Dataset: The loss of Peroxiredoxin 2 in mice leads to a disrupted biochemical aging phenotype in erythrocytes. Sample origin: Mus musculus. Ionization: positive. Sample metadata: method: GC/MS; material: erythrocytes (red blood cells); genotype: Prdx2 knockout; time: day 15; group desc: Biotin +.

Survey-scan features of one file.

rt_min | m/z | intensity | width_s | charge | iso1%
8.10 | 206.5 | 1.9e5 | 4 | - | -
8.11 | 218.2 | 1.9e5 | 2 | 1 | 23
8.11 | 281.1 | 1.5e5 | 3 | - | -
8.12 | 100.0 | 1.5e5 | 2 | - | -
8.12 | 205.3 | 8.0e4 | 3 | - | -
8.12 | 231.4 | 7.6e4 | 1 | - | -
8.12 | 133.1 | 1.1e5 | 2 | - | -
8.12 | 188.2 | 7.6e4 | 2 | - | -
8.15 | 59.1 | 1.5e5 | 1 | - | -
8.15 | 58.0 | 8.4e4 | 2 | - | -
8.15 | 229.2 | 8.0e4 | 2 | - | -
8.15 | 85.9 | 7.6e4 | 1 | - | -
8.15 | 133.3 | 7.3e4 | 1 | - | -
8.15 | 154.5 | 1.6e5 | 1 | - | -
8.15 | 231.2 | 1.2e5 | 1 | 1 | 27
8.15 | 131.2 | 9.4e4 | 2 | - | -
8.15 | 96.1 | 7.2e4 | 4 | - | -
8.15 | 132.2 | 6.0e4 | 2 | - | -
8.15 | 191.2 | 9.0e4 | 2 | - | -
8.15 | 70.1 | 6.2e4 | 1 | - | -
8.16 | 66.1 | 7.7e4 | 2 | - | -
8.16 | 145.2 | 7.0e4 | 1 | - | -
8.16 | 140.1 | 6.1e4 | 2 | - | -
8.16 | 146.1 | 6.6e4 | 2 | - | -
8.17 | 69.1 | 9.6e4 | 4 | - | -
8.20 | 146.5 | 1.6e5 | 1 | - | -
8.21 | 191.2 | 6.9e4 | 1 | - | -
8.22 | 206.4 | 7.9e4 | 2 | - | -
8.22 | 314.2 | 1.0e5 | 1 | - | -
8.25 | 191.3 | 8.1e4 | 1 | - | -
8.25 | 205.9 | 6.0e4 | 2 | - | -
8.27 | 193.1 | 8.0e4 | 1 | - | -
8.28 | 190.9 | 7.4e4 | 5 | - | -
8.29 | 221.1 | 1.7e5 | 1 | 1 | 23
8.29 | 263.3 | 1.5e5 | 1 | 1 | 20
8.30 | 280.9 | 8.8e4 | 2 | - | -
8.32 | 94.8 | 6.4e4 | 2 | - | -
8.32 | 132.8 | 5.8e4 | 3 | - | -
8.33 | 209.1 | 8.1e4 | 2 | - | -
8.33 | 206.3 | 9.2e4 | 6 | - | -
8.35 | 72.2 | 7.7e4 | 3 | - | -
8.36 | 205.4 | 6.0e4 | 1 | - | -
8.37 | 72.1 | 8.5e4 | 2 | - | -
8.38 | 116.2 | 7.2e4 | 2 | - | -
8.38 | 143.2 | 1.8e5 | 1 | - | -
8.38 | 114.3 | 1.0e5 | 1 | - | -
8.38 | 100.1 | 9.1e4 | 1 | - | -
8.38 | 205.2 | 9.1e4 | 1 | - | -
8.38 | 131.2 | 7.6e4 | 1 | - | -
8.38 | 220.0 | 6.2e4 | 2 | - | -
8.38 | 314.2 | 6.0e4 | 1 | 1 | 36
8.39 | 142.5 | 6.8e4 | 2 | - | -
8.39 | 117.1 | 7.7e4 | 1 | - | -
8.40 | 76.4 | 5.9e4 | 2 | - | -
8.41 | 191.1 | 7.0e4 | 3 | - | -
8.41 | 133.1 | 7.0e4 | 3 | - | -
8.43 | 281.2 | 1.0e5 | 3 | - | -
8.45 | 148.1 | 6.9e4 | 2 | - | -
8.46 | 78.1 | 7.5e4 | 1 | - | -
8.47 | 260.3 | 1.3e5 | 1 | - | -
8.48 | 191.1 | 1.2e5 | 2 | - | -
8.48 | 74.0 | 7.6e4 | 2 | - | -
8.49 | 154.3 | 1.1e5 | 1 | - | -
8.49 | 148.3 | 8.5e4 | 1 | - | -
8.50 | 280.7 | 8.0e4 | 3 | - | -
8.51 | 133.0 | 1.0e5 | 5 | - | -
8.51 | 209.2 | 8.3e4 | 3 | - | -
8.51 | 214.3 | 6.5e4 | 1 | - | -
8.51 | 205.3 | 6.4e4 | 3 | - | -
8.54 | 148.1 | 7.7e4 | 4 | - | -
8.55 | 206.5 | 1.4e5 | 1 | - | -
8.57 | 76.1 | 8.6e4 | 2 | - | -
8.57 | 205.9 | 6.7e4 | 3 | - | -
8.57 | 84.2 | 6.5e4 | 1 | - | -
8.57 | 58.2 | 6.0e4 | 1 | - | -
8.58 | 191.0 | 7.8e4 | 1 | - | -
8.58 | 95.2 | 6.6e4 | 1 | - | -
8.59 | 66.3 | 7.3e4 | 1 | - | -
8.61 | 76.1 | 8.1e4 | 2 | - | -
8.64 | 96.0 | 7.5e4 | 5 | - | -
8.66 | 95.6 | 8.1e4 | 3 | - | -
8.66 | 195.1 | 6.2e4 | 2 | - | -
8.67 | 217.2 | 6.8e4 | 1 | - | -
8.67 | 369.2 | 6.8e4 | 2 | - | -
8.67 | 299.1 | 8.7e4 | 1 | 1 | 29
8.67 | 133.0 | 1.1e5 | 3 | - | -
8.67 | 144.9 | 5.9e4 | 1 | - | -
8.68 | 193.1 | 7.3e4 | 1 | - | -
8.69 | 211.1 | 1.2e5 | 4 | - | -
8.69 | 283.1 | 7.7e4 | 1 | 1 | 15
8.70 | 68.9 | 7.3e4 | 3 | - | -
8.70 | 281.2 | 7.4e4 | 1 | - | -
8.70 | 66.4 | 6.2e4 | 1 | - | -
8.70 | 192.2 | 5.8e4 | 4 | - | -
8.72 | 76.4 | 6.6e4 | 1 | - | -
8.73 | 72.3 | 1.2e5 | 6 | - | -
8.74 | 148.1 | 9.4e4 | 2 | - | -
8.74 | 145.9 | 6.7e4 | 3 | - | -
8.76 | 77.0 | 1.4e5 | 34 | - | -
8.76 | 221.2 | 7.7e4 | 2 | 1 | 22
8.77 | 206.2 | 1.0e5 | 3 | - | -
8.77 | 74.1 | 9.1e4 | 2 | - | -
8.77 | 149.0 | 8.3e4 | 1 | - | -
8.79 | 69.2 | 7.1e4 | 2 | - | -
8.79 | 68.5 | 7.9e4 | 2 | - | -
8.79 | 115.4 | 6.1e4 | 1 | - | -
8.79 | 72.5 | 2.3e5 | 2 | - | -
8.79 | 74.1 | 2.1e5 | 1 | - | -
8.79 | 216.2 | 8.8e4 | 1 | - | -
8.79 | 114.8 | 8.7e4 | 2 | - | -
8.79 | 100.2 | 8.6e4 | 1 | - | -
8.79 | 204.2 | 7.2e4 | 2 | - | -
8.79 | 140.3 | 6.7e4 | 1 | - | -
8.79 | 244.2 | 5.8e4 | 1 | - | -
8.80 | 77.0 | 9.0e4 | 2 | - | -
8.80 | 218.2 | 6.5e4 | 1 | - | -
8.81 | 76.0 | 6.5e4 | 5 | - | -
8.81 | 355.2 | 7.5e4 | 2 | - | -
8.81 | 146.4 | 8.8e4 | 1 | - | -
8.82 | 145.9 | 1.2e5 | 3 | - | -
8.82 | 133.1 | 9.7e4 | 1 | - | -
8.82 | 244.6 | 7.2e4 | 1 | - | -
8.82 | 229.3 | 6.4e4 | 2 | - | -
8.82 | 131.1 | 6.0e4 | 2 | - | -
8.82 | 155.9 | 1.7e5 | 1 | - | -
8.82 | 77.1 | 1.3e5 | 2 | - | -
8.82 | 148.1 | 1.2e5 | 2 | - | -
8.82 | 56.1 | 1.0e5 | 1 | - | -
8.82 | 59.1 | 9.3e4 | 1 | - | -
8.82 | 245.3 | 8.3e4 | 2 | - | -
8.82 | 129.0 | 7.4e4 | 1 | - | -
8.82 | 230.3 | 6.8e4 | 1 | - | -
8.82 | 99.8 | 6.7e4 | 2 | - | -
8.83 | 281.1 | 1.2e5 | 3 | - | -
8.83 | 72.0 | 1.0e5 | 3 | - | -
8.83 | 149.2 | 8.8e4 | 1 | - | -
8.83 | 206.0 | 7.5e4 | 2 | - | -
8.83 | 84.2 | 7.0e4 | 1 | - | -
8.83 | 221.0 | 7.2e4 | 2 | - | -
8.83 | 127.5 | 6.5e4 | 2 | - | -
8.83 | 267.1 | 6.2e4 | 1 | - | -
8.85 | 191.2 | 1.0e5 | 1 | - | -
8.86 | 257.0 | 5.9e4 | 2 | - | -
8.86 | 206.3 | 1.0e5 | 1 | - | -
8.86 | 66.2 | 5.9e4 | 3 | - | -
8.87 | 216.2 | 8.7e4 | 1 | - | -
8.87 | 188.3 | 6.8e4 | 2 | - | -
8.87 | 189.2 | 5.8e4 | 1 | - | -
8.89 | 96.0 | 6.3e4 | 3 | - | -
8.89 | 192.3 | 5.9e4 | 2 | - | -
8.90 | 209.3 | 6.6e4 | 2 | - | -
8.91 | 221.2 | 9.4e4 | 2 | - | -
8.91 | 355.2 | 8.1e4 | 2 | - | -
8.91 | 72.6 | 1.4e5 | 2 | - | -
8.91 | 146.4 | 8.8e4 | 3 | - | -
8.93 | 77.1 | 1.4e5 | 2 | - | -
8.95 | 192.1 | 6.4e4 | 2 | - | -
8.96 | 191.1 | 7.2e4 | 5 | - | -
8.98 | 189.1 | 7.0e4 | 1 | - | -
8.98 | 146.6 | 1.5e5 | 1 | - | -
8.98 | 281.1 | 9.3e4 | 6 | - | -
8.99 | 75.1 | 1.4e5 | 3 | - | -
9.00 | 206.3 | 8.6e4 | 3 | - | -
9.01 | 211.2 | 6.7e4 | 1 | - | -
9.01 | 69.1 | 9.6e4 | 2 | - | -
9.03 | 133.0 | 8.2e4 | 2 | - | -
9.03 | 209.3 | 9.0e4 | 3 | - | -
9.03 | 146.3 | 5.9e4 | 4 | - | -
9.04 | 74.7 | 9.4e4 | 1 | - | -
9.06 | 72.6 | 1.1e5 | 2 | - | -
9.07 | 96.0 | 7.7e4 | 2 | - | -
9.08 | 193.1 | 9.0e4 | 1 | - | -
9.08 | 72.2 | 8.0e4 | 5 | - | -
9.08 | 209.1 | 1.5e5 | 1 | - | -
9.08 | 148.1 | 7.2e4 | 6 | - | -
9.09 | 299.2 | 1.2e5 | 2 | - | -
9.09 | 132.1 | 7.1e4 | 1 | - | -
9.09 | 73.9 | 6.0e4 | 3 | - | -
9.11 | 146.6 | 1.4e5 | 2 | - | -
9.11 | 206.6 | 2.1e5 | 2 | - | -
9.11 | 72.7 | 1.8e5 | 2 | - | -
9.11 | 133.1 | 8.6e4 | 3 | - | -
9.14 | 281.2 | 9.2e4 | 2 | - | -
9.14 | 206.2 | 5.8e4 | 3 | - | -
9.15 | 205.8 | 6.8e4 | 2 | - | -
9.15 | 96.1 | 6.7e4 | 3 | - | -
9.16 | 74.1 | 9.8e4 | 3 | - | -
9.17 | 146.7 | 1.3e5 | 3 | - | -
9.18 | 281.1 | 9.3e4 | 3 | - | -
9.18 | 191.1 | 8.1e4 | 3 | - | -
9.19 | 149.2 | 7.1e4 | 2 | - | -
9.22 | 72.5 | 1.2e5 | 3 | - | -
9.23 | 96.2 | 6.9e4 | 2 | - | -
9.23 | 129.1 | 5.9e4 | 2 | - | -
9.24 | 103.2 | 6.1e4 | 1 | - | -
9.25 | 146.7 | 1.1e5 | 2 | - | -
9.26 | 205.8 | 8.1e4 | 3 | - | -
9.26 | 95.1 | 6.1e4 | 1 | - | -
9.29 | 209.1 | 1.2e5 | 1 | - | -
9.29 | 56.0 | 1.2e5 | 2 | - | -
9.29 | 69.1 | 8.2e4 | 3 | - | -
9.29 | 219.3 | 2.4e5 | 1 | - | -
9.29 | 71.1 | 2.0e5 | 2 | - | -
9.29 | 65.1 | 1.9e5 | 1 | - | -
9.29 | 89.9 | 1.7e5 | 2 | - | -
9.29 | 79.2 | 1.5e5 | 1 | - | -
9.29 | 78.2 | 1.5e5 | 2 | - | -
9.29 | 55.0 | 1.4e5 | 2 | - | -
9.29 | 89.2 | 1.2e5 | 1 | - | -
9.29 | 134.1 | 1.2e5 | 1 | - | -
9.29 | 70.2 | 6.6e4 | 2 | - | -
9.30 | 119.1 | 2.2e5 | 1 | - | -
9.30 | 76.8 | 1.9e5 | 1 | - | -
9.30 | 103.2 | 9.7e4 | 1 | - | -
9.30 | 216.9 | 8.2e4 | 1 | - | -
9.30 | 117.1 | 8.1e4 | 2 | - | -
9.30 | 115.2 | 6.8e4 | 2 | - | -
9.30 | 131.1 | 6.4e4 | 2 | - | -
9.30 | 104.0 | 1.5e5 | 2 | - | -
9.30 | 106.2 | 6.3e4 | 1 | - | -
9.31 | 100.1 | 5.8e4 | 2 | - | -
9.34 | 209.1 | 1.0e5 | 2 | - | -
9.34 | 281.1 | 9.5e4 | 3 | - | -
9.34 | 145.2 | 1.6e5 | 2 | - | -
9.34 | 131.1 | 1.2e5 | 2 | - | -
9.34 | 206.2 | 1.1e5 | 7 | - | -
9.34 | 146.1 | 1.1e5 | 1 | - | -
9.34 | 219.5 | 7.1e4 | 2 | - | -
9.34 | 204.2 | 6.4e4 | 2 | - | -
9.35 | 165.1 | 2.2e5 | 1 | - | -
9.35 | 275.7 | 2.0e5 | 2 | - | -
9.35 | 222.2 | 1.9e5 | 1 | - | -
9.35 | 91.1 | 1.7e5 | 1 | - | -
9.35 | 220.5 | 1.5e5 | 1 | - | -
9.35 | 205.2 | 1.5e5 | 1 | - | -
9.35 | 203.3 | 1.5e5 | 2 | - | -
9.35 | 133.0 | 1.1e5 | 2 | - | -
9.35 | 219.1 | 1.1e5 | 1 | - | -
9.35 | 280.3 | 1.0e5 | 1 | - | -
9.35 | 262.4 | 9.8e4 | 1 | 1 | 26
9.35 | 119.1 | 9.1e4 | 1 | - | -
9.35 | 161.3 | 9.1e4 | 1 | - | -
9.35 | 131.3 | 8.3e4 | 2 | - | -
9.35 | 76.0 | 7.6e4 | 2 | - | -
9.35 | 233.2 | 7.5e4 | 1 | - | -
9.35 | 179.1 | 7.4e4 | 1 | - | -
9.35 | 223.2 | 6.8e4 | 1 | - | -
9.35 | 81.0 | 6.7e4 | 1 | - | -
9.35 | 130.6 | 6.4e4 | 1 | - | -
9.35 | 159.2 | 6.3e4 | 1 | - | -
9.35 | 166.2 | 6.0e4 | 1 | - | -
9.35 | 291.4 | 2.3e5 | 1 | - | -
9.35 | 189.2 | 2.1e5 | 2 | 1 | 13
9.35 | 165.3 | 1.6e5 | 1 | - | -
9.35 | 128.2 | 1.5e5 | 1 | - | -
9.35 | 55.1 | 1.4e5 | 1 | - | -
9.35 | 149.2 | 1.3e5 | 1 | 1 | 14
9.35 | 105.1 | 1.2e5 | 1 | - | -
9.35 | 115.1 | 1.1e5 | 2 | - | -
9.35 | 274.6 | 1.1e5 | 1 | - | -
9.35 | 163.1 | 1.1e5 | 1 | - | -
9.35 | 129.1 | 1.0e5 | 2 | - | -
9.35 | 191.1 | 8.7e4 | 2 | - | -
9.35 | 116.2 | 8.5e4 | 1 | - | -
9.35 | 71.5 | 7.4e4 | 1 | - | -
9.35 | 217.4 | 7.0e4 | 1 | - | -
9.35 | 130.1 | 6.8e4 | 1 | - | -
9.35 | 188.1 | 6.5e4 | 1 | - | -
9.35 | 148.1 | 1.0e5 | 1 | - | -
9.35 | 56.3 | 8.3e4 | 1 | - | -
9.35 | 127.2 | 6.9e4 | 2 | - | -
9.35 | 193.1 | 6.7e4 | 1 | - | -
9.35 | 96.2 | 6.4e4 | 3 | - | -
9.35 | 143.2 | 6.0e4 | 1 | - | -
9.40 | 319.2 | 6.3e4 | 2 | - | -
9.41 | 83.9 | 1.8e5 | 1 | - | -
9.41 | 77.0 | 1.5e5 | 4 | - | -
9.41 | 117.1 | 6.0e4 | 2 | - | -
9.42 | 156.1 | 2.6e5 | 1 | 1 | 13
9.42 | 74.1 | 1.2e5 | 2 | - | -
9.42 | 83.3 | 7.0e4 | 1 | - | -
9.42 | 85.2 | 6.1e4 | 1 | - | -
9.43 | 208.8 | 6.3e4 | 1 | - | -
9.46 | 217.1 | 1.9e5 | 1 | - | -
9.46 | 129.2 | 9.5e4 | 1 | - | -
9.46 | 55.1 | 9.2e4 | 2 | - | -
9.46 | 128.5 | 6.2e4 | 2 | - | -
9.46 | 128.0 | 1.4e5 | 2 | - | -
9.46 | 218.2 | 6.4e4 | 2 | - | -
9.46 | 146.2 | 6.3e4 | 2 | - | -
9.46 | 244.2 | 6.0e4 | 1 | - | -
9.46 | 259.3 | 5.9e4 | 1 | - | -
9.46 | 66.2 | 5.9e4 | 2 | - | -
9.47 | 148.1 | 8.0e4 | 4 | - | -
9.48 | 133.1 | 7.2e4 | 3 | - | -
9.53 | 146.2 | 7.3e4 | 2 | - | -
9.53 | 96.3 | 7.0e4 | 3 | - | -
9.55 | 206.6 | 1.5e5 | 2 | - | -
9.56 | 301.2 | 1.6e5 | 1 | - | -
9.56 | 154.2 | 1.2e5 | 1 | - | -
9.56 | 201.4 | 1.2e5 | 1 | - | -
9.56 | 224.8 | 1.0e5 | 1 | - | -
9.56 | 112.5 | 1.0e5 | 2 | - | -
9.56 | 189.2 | 1.0e5 | 1 | - | -
9.56 | 190.2 | 9.7e4 | 2 | - | -
9.56 | 281.2 | 9.5e4 | 4 | - | -
9.56 | 214.2 | 8.2e4 | 1 | - | -
9.56 | 100.2 | 7.0e4 | 2 | - | -
9.56 | 144.2 | 5.8e4 | 2 | - | -
9.56 | 139.1 | 2.6e5 | 1 | - | -
9.56 | 145.7 | 2.5e5 | 2 | - | -
9.56 | 131.0 | 2.3e5 | 1 | - | -
9.56 | 202.2 | 2.2e5 | 2 | - | -
9.56 | 59.2 | 1.9e5 | 1 | - | -
9.56 | 344.2 | 1.7e5 | 1 | - | -
9.56 | 127.3 | 1.7e5 | 1 | - | -
9.56 | 113.2 | 1.6e5 | 1 | - | -
9.56 | 100.0 | 1.6e5 | 2 | - | -
9.56 | 129.1 | 1.5e5 | 1 | - | -
9.56 | 130.2 | 1.3e5 | 1 | - | -
9.56 | 215.2 | 1.3e5 | 1 | - | -
9.56 | 345.2 | 1.3e5 | 1 | - | -
9.56 | 329.2 | 1.3e5 | 1 | - | -
9.56 | 132.1 | 1.3e5 | 2 | - | -
9.56 | 114.1 | 1.2e5 | 2 | - | -
9.56 | 230.2 | 1.2e5 | 1 | - | -
9.56 | 304.2 | 1.1e5 | 1 | 1 | 25
9.56 | 316.4 | 1.1e5 | 1 | - | -
9.56 | 172.3 | 9.7e4 | 1 | - | -
9.56 | 112.0 | 9.6e4 | 1 | - | -
9.56 | 153.4 | 9.5e4 | 2 | - | -
9.56 | 316.0 | 8.9e4 | 2 | - | -
9.56 | 260.2 | 8.8e4 | 1 | - | -
9.56 | 115.1 | 8.6e4 | 2 | - | -
9.56 | 140.2 | 8.0e4 | 1 | - | -
9.56 | 302.3 | 7.6e4 | 1 | - | -
9.56 | 330.2 | 7.4e4 | 2 | - | -
9.56 | 117.0 | 6.8e4 | 2 | - | -
9.56 | 346.2 | 6.7e4 | 1 | 1 | 15
9.56 | 221.1 | 6.4e4 | 2 | - | -
9.56 | 138.3 | 6.2e4 | 1 | - | -
9.56 | 261.1 | 5.8e4 | 1 | - | -
9.57 | 71.2 | 1.3e5 | 2 | - | -
9.57 | 99.4 | 7.2e4 | 1 | - | -
9.57 | 206.0 | 7.5e4 | 4 | - | -
9.59 | 191.2 | 1.1e5 | 1 | - | -
9.62 | 208.1 | 1.5e5 | 5 | - | -
9.65 | 206.0 | 7.6e4 | 5 | - | -
9.66 | 192.2 | 6.1e4 | 2 | - | -
9.67 | 96.2 | 9.1e4 | 2 | - | -
9.69 | 281.0 | 1.0e5 | 1 | - | -
9.70 | 155.3 | 6.4e4 | 1 | - | -
9.70 | 191.6 | 5.8e4 | 2 | - | -
9.70 | 66.1 | 8.0e4 | 2 | - | -
9.71 | 96.0 | 1.6e5 | 2 | - | -
9.71 | 156.1 | 7.3e4 | 2 | - | -
9.71 | 258.3 | 6.7e4 | 1 | - | -
9.71 | 267.1 | 1.3e5 | 2 | - | -
9.71 | 80.6 | 1.1e5 | 2 | - | -
9.71 | 142.4 | 8.8e4 | 1 | - | -
9.71 | 90.4 | 7.0e4 | 1 | - | -
9.71 | 88.1 | 6.4e4 | 2 | - | -
9.71 | 213.2 | 5.8e4 | 2 | - | -
9.72 | 56.1 | 2.6e5 | 1 | - | -
9.72 | 54.1 | 2.6e5 | 2 | - | -
9.72 | 97.1 | 2.5e5 | 1 | - | -
9.72 | 268.9 | 2.4e5 | 1 | - | -
9.72 | 70.1 | 2.3e5 | 1 | - | -
9.72 | 159.1 | 2.3e5 | 1 | - | -
9.72 | 83.1 | 2.2e5 | 2 | - | -
9.72 | 269.6 | 2.2e5 | 1 | - | -
9.72 | 187.2 | 2.2e5 | 1 | 1 | 23
9.72 | 268.1 | 1.9e5 | 2 | - | -
9.72 | 185.1 | 1.8e5 | 1 | - | -
9.72 | 84.1 | 1.8e5 | 1 | - | -
9.72 | 171.2 | 1.6e5 | 1 | - | -
9.72 | 99.1 | 1.4e5 | 1 | - | -
9.72 | 93.2 | 1.4e5 | 1 | - | -
9.72 | 105.1 | 1.3e5 | 1 | - | -
9.72 | 82.1 | 1.2e5 | 2 | - | -
9.72 | 134.1 | 1.2e5 | 2 | - | -
9.72 | 101.2 | 1.1e5 | 1 | - | -
9.72 | 79.1 | 1.1e5 | 2 | - | -
9.72 | 267.3 | 1.0e5 | 2 | - | -
9.72 | 85.1 | 9.2e4 | 1 | - | -
9.72 | 100.1 | 8.6e4 | 2 | - | -
9.72 | 126.1 | 8.3e4 | 2 | - | -
9.72 | 202.3 | 8.1e4 | 1 | - | -
9.72 | 60.0 | 8.0e4 | 2 | - | -
9.72 | 114.1 | 7.7e4 | 2 | - | -
9.72 | 257.3 | 7.4e4 | 1 | - | -
9.72 | 109.2 | 6.9e4 | 1 | - | -
9.72 | 158.1 | 6.2e4 | 2 | - | -
9.72 | 185.9 | 5.9e4 | 1 | - | -
9.72 | 241.4 | 5.9e4 | 1 | - | -
9.72 | 121.2 | 5.8e4 | 1 | - | -
9.72 | 58.1 | 2.1e5 | 1 | - | -
9.72 | 286.3 | 1.9e5 | 2 | 1 | 26
9.72 | 89.1 | 1.7e5 | 2 | - | -
9.72 | 53.1 | 1.6e5 | 1 | - | -
